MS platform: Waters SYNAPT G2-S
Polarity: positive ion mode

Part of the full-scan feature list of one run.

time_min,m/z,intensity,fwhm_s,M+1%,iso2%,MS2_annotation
0.71,203.052,1.8e5,21,-,-,
0.71,202.068,2.7e4,14,-,-,
0.71,143.032,1.2e4,14,-,-,
0.71,110.072,1.0e4,17,-,-,
0.77,365.104,5.9e5,12,-,-,
0.77,380.094,2.0e5,17,-,-,
0.77,162.112,1.2e5,12,8,-,C7H16NO3+
0.77,382.083,7.8e4,17,-,-,
0.77,118.086,5.5e4,17,-,-,
0.77,140.068,5.3e4,17,-,-,
0.77,156.042,4.9e4,14,-,-,
0.77,257.147,3.4e4,21,-,-,
0.77,103.039,1.0e4,12,-,-,
0.86,104.107,5.8e4,17,7,-,
0.86,705.182,5.3e4,21,-,-,
0.86,542.145,1.6e4,14,-,-,
0.92,123.056,2.1e5,12,-,-,
1.00,250.093,1.0e4,29,-,-,
1.06,186.106,7.8e4,17,-,-,
1.06,230.095,4.3e4,17,16,-,C9H16N3O2S+
1.06,689.207,3.6e4,17,23,-,
1.06,268.051,2.0e4,26,14,11,
1.06,144.102,1.8e4,17,-,-,
1.06,252.077,1.5e4,17,-,-,
1.06,127.033,1.5e4,17,-,-,
1.06,457.166,1.1e4,21,-,-,
1.12,348.069,1.8e5,24,11,-,
1.12,136.062,8.1e4,24,8,-,
1.12,158.118,2.5e4,29,10,-,
1.12,386.024,1.0e4,21,-,-,
1.20,370.051,3.2e4,24,12,-,C10H14N5NaO7P+
1.20,392.033,1.0e4,29,14,-,
1.26,137.046,3.6e5,25,5,-,
1.26,371.112,2.3e4,17,-,-,
1.26,535.161,1.8e4,25,25,-,
1.26,404.173,1.8e4,17,-,-,
1.26,159.028,1.5e4,29,8,-,
1.26,152.057,1.2e4,29,-,-,
1.26,360.184,9.7e3,17,-,-,
1.26,393.094,9.5e3,21,-,-,
